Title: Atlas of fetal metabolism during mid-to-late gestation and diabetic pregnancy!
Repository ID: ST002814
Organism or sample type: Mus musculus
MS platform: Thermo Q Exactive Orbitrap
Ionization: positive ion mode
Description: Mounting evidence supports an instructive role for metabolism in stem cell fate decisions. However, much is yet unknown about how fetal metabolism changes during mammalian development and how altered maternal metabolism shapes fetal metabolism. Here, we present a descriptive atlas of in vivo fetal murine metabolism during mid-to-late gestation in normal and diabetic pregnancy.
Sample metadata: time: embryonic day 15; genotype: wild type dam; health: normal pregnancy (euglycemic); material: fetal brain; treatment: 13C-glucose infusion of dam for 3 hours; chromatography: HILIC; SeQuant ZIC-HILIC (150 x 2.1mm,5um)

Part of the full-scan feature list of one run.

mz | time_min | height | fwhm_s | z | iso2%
378.131 | 5.50 | 6.5e4 | 38 | - | -
339.175 | 5.50 | 5.3e4 | 22 | - | -
334.175 | 5.50 | 3.7e4 | 16 | - | -
164.073 | 5.50 | 3.3e4 | 22 | - | -
155.010 | 5.50 | 3.1e4 | 22 | - | -
182.102 | 5.50 | 2.9e4 | 26 | - | -
272.088 | 5.50 | 2.9e4 | 13 | - | -
196.063 | 5.50 | 2.3e4 | 16 | - | -
250.128 | 5.50 | 2.2e4 | 26 | - | -
172.036 | 5.50 | 1.7e4 | 13 | - | -
330.130 | 5.50 | 1.6e4 | 13 | - | -
281.112 | 5.50 | 1.5e4 | 19 | - | -
810.595 | 5.50 | 1.5e4 | 19 | - | -
198.112 | 5.50 | 1.4e4 | 38 | - | -
104.082 | 5.50 | 1.4e4 | 29 | - | -
212.105 | 5.55 | 1.2e5 | 69 | - | -
130.069 | 5.55 | 1.1e5 | 16 | - | -
212.061 | 5.55 | 1.0e5 | 29 | - | -
213.094 | 5.55 | 1.0e5 | 42 | - | -
300.191 | 5.55 | 9.4e4 | 23 | - | -
130.101 | 5.55 | 8.9e4 | 13 | - | -
130.090 | 5.55 | 7.3e4 | 16 | - | -
373.170 | 5.55 | 6.6e4 | 19 | - | -
176.128 | 5.55 | 5.0e4 | 66 | - | -
351.175 | 5.55 | 3.9e4 | 16 | - | -
162.050 | 5.55 | 3.5e4 | 19 | - | -
130.065 | 5.55 | 3.5e4 | 16 | - | -
196.096 | 5.55 | 3.5e4 | 26 | - | -
500.295 | 5.55 | 3.2e4 | 22 | - | -
177.086 | 5.55 | 3.0e4 | 22 | - | -
188.091 | 5.55 | 2.1e4 | 29 | - | -
374.212 | 5.55 | 2.0e4 | 13 | - | -
439.209 | 5.55 | 1.8e4 | 28 | - | -
277.084 | 5.55 | 1.8e4 | 19 | - | -
198.123 | 5.55 | 1.7e4 | 32 | - | -
215.102 | 5.55 | 1.7e4 | 26 | - | -
194.102 | 5.61 | 1.2e5 | 35 | - | -
118.095 | 5.61 | 1.0e5 | 35 | - | -
244.110 | 5.61 | 9.1e4 | 23 | - | -
212.011 | 5.61 | 7.5e4 | 23 | - | -
368.216 | 5.61 | 6.8e4 | 20 | - | -
244.128 | 5.61 | 5.9e4 | 26 | - | -
245.076 | 5.61 | 5.1e4 | 23 | - | -
212.072 | 5.61 | 4.9e4 | 44 | - | -
304.149 | 5.61 | 4.7e4 | 23 | - | -
283.032 | 5.61 | 4.4e4 | 23 | - | -
281.134 | 5.61 | 3.8e4 | 19 | - | -
352.170 | 5.61 | 3.8e4 | 16 | - | -
384.178 | 5.61 | 3.5e4 | 23 | - | -
364.170 | 5.61 | 3.1e4 | 16 | - | -
212.138 | 5.61 | 2.9e4 | 23 | - | -
170.067 | 5.61 | 2.2e4 | 13 | - | -
430.253 | 5.61 | 2.1e4 | 13 | - | -
112.076 | 5.61 | 1.5e4 | 16 | - | -
122.060 | 5.61 | 1.1e4 | 19 | - | -
118.120 | 5.66 | 1.9e5 | 29 | - | -
152.056 | 5.66 | 1.6e5 | 29 | - | -
70.065 | 5.66 | 1.4e5 | 10 | - | -
130.103 | 5.66 | 1.2e5 | 16 | - | -
130.125 | 5.66 | 1.1e5 | 23 | - | -
130.082 | 5.66 | 9.1e4 | 19 | - | -
257.073 | 5.66 | 8.9e4 | 25 | - | -
478.145 | 5.66 | 8.3e4 | 26 | - | -
216.122 | 5.66 | 6.0e4 | 29 | - | -
212.115 | 5.66 | 4.8e4 | 48 | - | -
235.092 | 5.66 | 4.5e4 | 25 | - | -
259.164 | 5.66 | 4.4e4 | 13 | - | -
203.102 | 5.66 | 3.9e4 | 48 | - | -
171.089 | 5.66 | 3.8e4 | 35 | - | -
200.121 | 5.66 | 2.7e4 | 20 | - | -
145.097 | 5.66 | 2.4e4 | 32 | - | -
240.108 | 5.66 | 2.3e4 | 13 | - | -
381.178 | 5.72 | 9.0e4 | 26 | - | -
786.161 | 5.72 | 7.5e4 | 19 | 1 | -
273.047 | 5.72 | 3.7e4 | 25 | - | -
359.155 | 5.72 | 3.7e4 | 16 | - | -
174.050 | 5.72 | 3.1e4 | 16 | - | -
468.160 | 5.72 | 2.6e4 | 22 | - | -
457.109 | 5.72 | 2.2e4 | 19 | - | -
245.149 | 5.77 | 1.9e5 | 19 | - | -
166.072 | 5.77 | 1.4e5 | 29 | - | -
117.060 | 5.77 | 9.1e4 | 22 | - | -
152.068 | 5.77 | 6.9e4 | 41 | - | -
337.159 | 5.77 | 5.1e4 | 16 | - | -
350.154 | 5.77 | 4.7e4 | 12 | - | -
174.038 | 5.82 | 4.6e4 | 22 | - | -
267.119 | 5.82 | 4.6e4 | 25 | - | -
224.058 | 5.82 | 3.2e4 | 19 | - | -
452.319 | 5.82 | 2.9e4 | 25 | - | -
160.096 | 5.87 | 1.8e5 | 35 | - | -
354.201 | 5.87 | 1.7e5 | 38 | - | -
329.163 | 5.87 | 1.4e5 | 41 | - | -
309.147 | 5.87 | 1.2e5 | 35 | - | -
329.153 | 5.87 | 1.2e5 | 41 | - | -
211.105 | 5.87 | 8.9e4 | 22 | - | -
498.278 | 5.87 | 8.6e4 | 31 | - | -
160.034 | 5.87 | 8.4e4 | 35 | - | -
212.014 | 5.87 | 6.2e4 | 28 | - | -
163.053 | 5.87 | 5.0e4 | 44 | - | -
90.055 | 5.87 | 4.5e4 | 29 | - | -
227.138 | 5.87 | 3.7e4 | 19 | - | -
428.237 | 5.87 | 3.1e4 | 22 | - | -
157.097 | 5.93 | 1.2e5 | 41 | - | -
154.026 | 5.93 | 8.1e4 | 31 | - | -
279.100 | 5.93 | 6.4e4 | 22 | - | -
212.058 | 5.93 | 6.2e4 | 19 | - | -
118.111 | 5.93 | 5.1e4 | 19 | - | -
409.123 | 5.93 | 3.6e4 | 19 | - | -
272.079 | 5.98 | 1.4e5 | 25 | - | -
231.141 | 5.98 | 1.4e5 | 25 | - | -
198.088 | 5.98 | 1.1e5 | 19 | - | -
147.044 | 5.98 | 1.0e5 | 19 | - | -
387.141 | 5.98 | 9.5e4 | 22 | - | -
219.133 | 5.98 | 8.4e4 | 47 | - | -
123.044 | 5.98 | 7.6e4 | 19 | - | -
212.107 | 5.98 | 6.3e4 | 22 | - | -
393.167 | 5.98 | 6.1e4 | 19 | - | -
231.169 | 5.98 | 6.1e4 | 25 | - | -
225.086 | 5.98 | 5.4e4 | 19 | - | -
155.042 | 5.98 | 5.2e4 | 22 | - | -
368.165 | 5.98 | 4.6e4 | 16 | - | -
191.129 | 5.98 | 4.1e4 | 25 | - | -
220.036 | 5.98 | 3.2e4 | 13 | - | -
286.175 | 6.03 | 1.3e5 | 38 | - | -
204.062 | 6.03 | 1.1e5 | 16 | - | -
226.044 | 6.03 | 1.0e5 | 25 | - | -
253.115 | 6.03 | 1.0e5 | 28 | - | -
371.111 | 6.03 | 9.4e4 | 22 | - | -
119.049 | 6.03 | 9.3e4 | 22 | - | -
372.082 | 6.03 | 8.3e4 | 19 | - | -
297.143 | 6.03 | 6.2e4 | 19 | - | -
111.055 | 6.03 | 5.8e4 | 244 | - | -
330.167 | 6.03 | 5.7e4 | 44 | - | -
254.123 | 6.03 | 5.1e4 | 31 | - | -
174.148 | 6.03 | 4.6e4 | 28 | - | -
355.204 | 6.03 | 3.1e4 | 38 | - | -
158.092 | 6.09 | 1.6e5 | 28 | - | -
229.154 | 6.09 | 1.5e5 | 28 | - | -
284.097 | 6.09 | 3.8e4 | 25 | - | -
369.211 | 6.14 | 6.6e4 | 19 | - | -
144.065 | 6.14 | 5.9e4 | 34 | - | -
364.115 | 6.14 | 5.1e4 | 12 | - | -
162.099 | 6.19 | 2.0e5 | 22 | - | -
162.157 | 6.19 | 7.2e4 | 22 | - | -
172.152 | 6.19 | 4.2e4 | 120 | - | -
188.128 | 6.19 | 3.6e4 | 63 | - | -
160.111 | 6.24 | 2.0e5 | 25 | - | -
160.126 | 6.24 | 2.0e5 | 25 | - | -
213.063 | 6.24 | 1.9e5 | 15 | - | -
160.139 | 6.24 | 1.9e5 | 15 | - | -
116.039 | 6.24 | 1.7e5 | 22 | - | -
160.160 | 6.24 | 7.0e4 | 19 | - | -
247.128 | 6.24 | 6.9e4 | 25 | - | -
112.076 | 6.24 | 4.4e4 | 22 | - | -
279.117 | 6.29 | 4.5e4 | 19 | - | -
85.028 | 6.29 | 4.0e4 | 12 | - | -
175.133 | 6.29 | 3.4e4 | 16 | - | -
169.122 | 6.29 | 3.3e4 | 50 | - | -
166.107 | 6.29 | 3.0e4 | 54 | - | -
162.123 | 6.35 | 1.7e5 | 28 | - | -
160.079 | 6.35 | 1.5e5 | 22 | - | -
160.157 | 6.35 | 1.4e5 | 22 | - | -
160.186 | 6.35 | 1.1e5 | 22 | - | -
161.130 | 6.35 | 1.0e5 | 25 | - | -
362.119 | 6.35 | 8.1e4 | 19 | - | -
596.214 | 6.35 | 7.7e4 | 25 | - | -
123.040 | 6.35 | 7.6e4 | 129 | - | -
386.194 | 6.35 | 7.5e4 | 19 | - | -
176.104 | 6.35 | 5.2e4 | 22 | - | -
102.091 | 6.35 | 5.2e4 | 60 | - | -
270.119 | 6.35 | 4.7e4 | 19 | - | -
106.086 | 6.35 | 3.2e4 | 148 | - | -
269.039 | 6.40 | 2.1e5 | 19 | - | -
183.043 | 6.40 | 8.4e4 | 25 | - | -
144.101 | 6.40 | 6.4e4 | 28 | - | -
230.042 | 6.40 | 6.1e4 | 16 | - | -
213.015 | 6.40 | 5.5e4 | 19 | - | -
159.112 | 6.40 | 4.7e4 | 59 | - | -
136.061 | 6.40 | 4.1e4 | 59 | - | -
275.134 | 6.40 | 3.6e4 | 19 | - | -
145.097 | 6.40 | 3.5e4 | 35 | - | -
237.195 | 6.40 | 2.9e4 | 38 | - | -
398.129 | 6.40 | 2.8e4 | 16 | - | -
334.138 | 6.40 | 2.6e4 | 13 | - | -
480.126 | 6.45 | 5.5e4 | 22 | - | -
139.017 | 6.45 | 5.1e4 | 114 | - | -
220.081 | 6.45 | 4.7e4 | 19 | - | -
150.076 | 6.45 | 4.3e4 | 35 | - | -
158.081 | 6.45 | 4.3e4 | 57 | - | -
291.020 | 6.45 | 3.6e4 | 16 | - | -
207.123 | 6.45 | 2.6e4 | 19 | - | -
202.071 | 6.50 | 1.7e5 | 22 | - | -
180.086 | 6.50 | 1.5e5 | 44 | 1 | -
259.092 | 6.50 | 1.3e5 | 19 | - | -
198.097 | 6.50 | 9.7e4 | 16 | - | -
203.074 | 6.50 | 5.2e4 | 19 | - | -
342.201 | 6.50 | 4.7e4 | 19 | - | -
330.128 | 6.50 | 4.3e4 | 29 | - | -
206.062 | 6.50 | 4.2e4 | 19 | - | -
168.067 | 6.50 | 2.8e4 | 29 | - | -
276.154 | 6.50 | 2.6e4 | 19 | - | -
165.113 | 6.50 | 2.6e4 | 32 | - | -
133.079 | 6.50 | 2.4e4 | 16 | - | -
152.128 | 6.50 | 2.1e4 | 32 | - | -
733.553 | 6.50 | 2.1e4 | 35 | - | -
289.048 | 6.50 | 1.9e4 | 16 | - | -
192.050 | 6.56 | 1.7e5 | 32 | - | -
225.071 | 6.56 | 1.2e5 | 29 | - | -
256.165 | 6.56 | 1.1e5 | 56 | - | -
344.088 | 6.56 | 8.0e4 | 32 | - | -
248.112 | 6.56 | 5.9e4 | 22 | - | -
220.063 | 6.56 | 4.2e4 | 16 | - | -
168.076 | 6.56 | 4.0e4 | 22 | - | -
208.045 | 6.56 | 3.8e4 | 25 | - | -
210.060 | 6.56 | 3.8e4 | 25 | - | -
204.077 | 6.56 | 3.0e4 | 19 | - | -
174.039 | 6.56 | 2.4e4 | 32 | - | -
272.133 | 6.56 | 2.1e4 | 19 | - | -
440.204 | 6.61 | 1.3e5 | 72 | - | -
212.135 | 6.61 | 4.0e4 | 28 | - | -
280.262 | 6.61 | 2.8e4 | 38 | - | -
180.159 | 6.61 | 1.9e4 | 29 | - | -
241.128 | 6.66 | 2.0e5 | 22 | 1 | -
164.029 | 6.66 | 1.4e5 | 16 | - | -
212.176 | 6.66 | 1.1e5 | 35 | - | -
146.165 | 6.66 | 7.7e4 | 92 | - | -
277.088 | 6.66 | 7.2e4 | 22 | - | -
204.097 | 6.66 | 7.1e4 | 29 | - | -
350.101 | 6.66 | 6.8e4 | 19 | - | -
422.104 | 6.66 | 5.3e4 | 19 | - | -
416.155 | 6.66 | 3.9e4 | 19 | - | -
189.106 | 6.66 | 3.8e4 | 25 | - | -
229.128 | 6.66 | 3.7e4 | 19 | - | -
366.114 | 6.66 | 3.6e4 | 13 | - | -
515.186 | 6.66 | 3.3e4 | 13 | - | -
372.082 | 6.66 | 3.3e4 | 19 | - | -
810.129 | 6.66 | 2.7e4 | 16 | - | -
236.149 | 6.66 | 2.6e4 | 16 | - | -
218.101 | 6.66 | 2.4e4 | 32 | - | -
184.089 | 6.66 | 2.3e4 | 16 | - | -
212.069 | 6.66 | 2.3e4 | 19 | - | -
375.115 | 6.66 | 2.2e4 | 13 | - | -
782.565 | 6.66 | 1.8e4 | 13 | - | -
261.154 | 6.66 | 1.7e4 | 13 | - | -
234.982 | 6.66 | 1.7e4 | 22 | - | -
198.112 | 6.66 | 1.6e4 | 13 | - | -
215.138 | 6.66 | 1.5e4 | 13 | - | -
288.137 | 6.72 | 2.1e5 | 22 | - | -
211.088 | 6.72 | 1.7e5 | 22 | - | -
212.130 | 6.72 | 1.5e5 | 22 | - | -
212.086 | 6.72 | 1.4e5 | 22 | - | -
310.119 | 6.72 | 1.1e5 | 19 | - | -
176.128 | 6.72 | 1.1e5 | 25 | - | -
212.064 | 6.72 | 1.0e5 | 13 | - | -
280.109 | 6.72 | 1.0e5 | 19 | - | -
255.117 | 6.72 | 9.1e4 | 19 | 1 | -
212.011 | 6.72 | 8.1e4 | 35 | - | -
117.066 | 6.72 | 7.5e4 | 29 | - | -
219.097 | 6.72 | 6.1e4 | 29 | - | -
200.112 | 6.72 | 5.6e4 | 25 | - | -
212.052 | 6.72 | 5.3e4 | 41 | - | -
208.078 | 6.72 | 4.9e4 | 19 | - | -
277.099 | 6.72 | 4.2e4 | 16 | - | -
382.199 | 6.72 | 4.2e4 | 35 | - | -
320.073 | 6.72 | 3.8e4 | 19 | - | -
429.157 | 6.72 | 3.7e4 | 19 | - | -
286.105 | 6.72 | 3.7e4 | 13 | - | -
155.042 | 6.72 | 3.6e4 | 16 | - | -
234.096 | 6.72 | 3.3e4 | 19 | - | -
345.167 | 6.72 | 3.3e4 | 19 | - | -
171.137 | 6.72 | 2.3e4 | 19 | - | -
290.063 | 6.72 | 2.3e4 | 13 | - | -
110.071 | 6.72 | 1.8e4 | 28 | - | -
165.075 | 6.72 | 1.7e4 | 16 | - | -
205.118 | 6.77 | 2.1e5 | 22 | - | -
332.094 | 6.77 | 2.1e5 | 13 | - | -
120.099 | 6.77 | 1.9e5 | 16 | - | -
212.126 | 6.77 | 1.4e5 | 35 | - | -
212.103 | 6.77 | 1.3e5 | 32 | - | -
429.170 | 6.77 | 1.3e5 | 16 | - | -
314.083 | 6.77 | 1.1e5 | 16 | - | -
380.150 | 6.77 | 1.1e5 | 19 | - | -
384.148 | 6.77 | 1.1e5 | 25 | - | -
236.072 | 6.77 | 9.6e4 | 25 | - | -
232.042 | 6.77 | 9.1e4 | 22 | - | -
396.127 | 6.77 | 8.0e4 | 13 | - | -
212.081 | 6.77 | 7.9e4 | 41 | - | -
221.041 | 6.77 | 7.9e4 | 19 | - | -
213.084 | 6.77 | 7.3e4 | 13 | - | -
411.159 | 6.77 | 7.2e4 | 16 | - | -
292.101 | 6.77 | 6.1e4 | 19 | - | -
187.107 | 6.77 | 5.4e4 | 22 | - | -
332.110 | 6.77 | 5.3e4 | 13 | - | -
181.033 | 6.77 | 5.0e4 | 16 | - | -
230.026 | 6.77 | 4.5e4 | 25 | - | -
260.171 | 6.77 | 4.3e4 | 22 | - | -
311.107 | 6.77 | 4.1e4 | 22 | - | -
502.273 | 6.77 | 3.7e4 | 19 | - | -
374.164 | 6.77 | 3.5e4 | 13 | - | -
102.059 | 6.77 | 3.1e4 | 12 | - | -
285.127 | 6.77 | 3.0e4 | 19 | - | -
102.066 | 6.77 | 3.0e4 | 16 | - | -
257.123 | 6.77 | 2.9e4 | 16 | - | -
401.175 | 6.77 | 2.6e4 | 22 | - | -
348.068 | 6.77 | 2.5e4 | 16 | - | -
208.063 | 6.77 | 2.3e4 | 16 | - | -
761.584 | 6.77 | 2.2e4 | 22 | - | -
543.181 | 6.77 | 2.1e4 | 13 | - | -
102.027 | 6.77 | 1.9e4 | 19 | - | -
444.150 | 6.77 | 1.8e4 | 16 | - | -
503.206 | 6.82 | 1.3e5 | 19 | 1 | -
302.143 | 6.82 | 1.1e5 | 16 | - | -
198.042 | 6.82 | 9.5e4 | 19 | - | -
174.076 | 6.82 | 9.4e4 | 19 | - | -
84.045 | 6.82 | 9.2e4 | 19 | - | -
239.123 | 6.82 | 9.1e4 | 19 | - | -
302.133 | 6.82 | 7.4e4 | 22 | - | -
173.092 | 6.82 | 6.5e4 | 25 | - | -
245.112 | 6.82 | 5.5e4 | 25 | - | -
346.123 | 6.82 | 5.4e4 | 16 | - | -
474.160 | 6.82 | 4.7e4 | 12 | - | -
487.277 | 6.82 | 3.5e4 | 19 | - | -
168.068 | 6.82 | 3.5e4 | 25 | - | -
439.209 | 6.82 | 3.5e4 | 16 | - | -
249.036 | 6.82 | 3.4e4 | 13 | - | -
226.079 | 6.82 | 3.4e4 | 13 | - | -
186.123 | 6.82 | 3.0e4 | 29 | - | -
373.206 | 6.82 | 2.8e4 | 16 | - | -
300.128 | 6.82 | 2.6e4 | 12 | - | -
128.070 | 6.82 | 2.1e4 | 29 | - | -
236.112 | 6.82 | 2.0e4 | 25 | - | -
189.086 | 6.87 | 1.9e5 | 22 | - | -
120.072 | 6.87 | 1.4e5 | 22 | - | -
120.056 | 6.87 | 1.4e5 | 22 | - | -
279.046 | 6.87 | 1.4e5 | 12 | - | -
401.213 | 6.87 | 1.0e5 | 22 | - | -
212.108 | 6.87 | 8.0e4 | 28 | - | -
212.111 | 6.87 | 6.3e4 | 22 | - | -
231.097 | 6.87 | 5.3e4 | 22 | - | -
294.117 | 6.87 | 4.9e4 | 22 | - | -
441.153 | 6.87 | 4.9e4 | 19 | - | -
228.107 | 6.87 | 4.8e4 | 38 | - | -
212.071 | 6.87 | 3.9e4 | 19 | - | -
186.106 | 6.87 | 3.7e4 | 32 | - | -
332.073 | 6.87 | 3.7e4 | 29 | - | -
142.086 | 6.87 | 3.2e4 | 44 | - | -
120.074 | 6.92 | 2.1e5 | 19 | - | -
398.032 | 6.92 | 1.7e5 | 24 | - | -
120.057 | 6.92 | 1.5e5 | 22 | - | -
148.060 | 6.92 | 8.4e4 | 22 | - | -
212.117 | 6.92 | 7.0e4 | 22 | - | -
252.143 | 6.92 | 5.1e4 | 78 | - | -
308.090 | 6.92 | 3.6e4 | 29 | - | -
203.102 | 6.92 | 3.2e4 | 12 | - | -
210.096 | 6.92 | 3.2e4 | 29 | - | -
250.085 | 6.92 | 2.7e4 | 16 | - | -
193.133 | 6.92 | 2.4e4 | 32 | - | -
219.133 | 6.98 | 2.0e5 | 18 | - | -
280.091 | 6.98 | 1.2e5 | 18 | - | -
188.102 | 6.98 | 1.1e5 | 25 | - | -
223.080 | 6.98 | 9.6e4 | 24 | - | -
284.079 | 6.98 | 8.9e4 | 12 | - | -
370.093 | 6.98 | 8.7e4 | 12 | - | -
328.113 | 6.98 | 6.3e4 | 12 | - | -
212.138 | 6.98 | 6.2e4 | 22 | - | -
209.076 | 6.98 | 2.8e4 | 41 | - | -
126.059 | 7.03 | 1.6e5 | 12 | - | -
385.153 | 7.03 | 1.2e5 | 12 | - | -
469.196 | 7.03 | 1.1e5 | 15 | - | -
250.149 | 7.03 | 5.7e4 | 12 | - | -
361.086 | 7.08 | 1.6e5 | 15 | - | -
98.983 | 7.08 | 1.4e5 | 15 | - | -
86.060 | 7.08 | 9.8e4 | 34 | - | -
258.439 | 7.08 | 9.1e4 | 15 | - | -
86.096 | 7.08 | 9.0e4 | 15 | - | -
257.777 | 7.08 | 8.6e4 | 12 | - | -
315.148 | 7.08 | 7.9e4 | 18 | - | -
486.219 | 7.08 | 5.8e4 | 12 | - | -
127.019 | 7.13 | 2.0e5 | 24 | - | -
633.151 | 7.13 | 1.7e5 | 9 | - | -
283.109 | 7.13 | 1.6e5 | 15 | - | -
126.041 | 7.13 | 1.5e5 | 15 | - | -
643.104 | 7.13 | 1.4e5 | 15 | - | -
751.092 | 7.13 | 1.2e5 | 18 | - | -
515.211 | 7.13 | 1.2e5 | 12 | - | -
395.072 | 7.13 | 1.0e5 | 12 | - | -
71.073 | 7.13 | 8.8e4 | 12 | - | -
468.107 | 7.18 | 1.8e5 | 12 | - | -
508.137 | 7.18 | 1.6e5 | 15 | - | -
110.007 | 7.18 | 1.2e5 | 21 | - | -
126.029 | 7.22 | 1.9e5 | 18 | - | -
252.034 | 7.22 | 1.9e5 | 15 | - | -
257.090 | 7.22 | 1.1e5 | 15 | - | -
91.052 | 7.22 | 8.9e4 | 18 | - | -
90.045 | 7.27 | 9.0e4 | 27 | - | -
507.119 | 7.32 | 1.6e5 | 18 | - | -
115.050 | 7.38 | 1.0e5 | 33 | - | -
647.133 | 7.43 | 1.3e5 | 16 | - | -
73.790 | 7.43 | 1.2e5 | 19 | - | -
295.151 | 7.48 | 1.8e5 | 12 | - | -
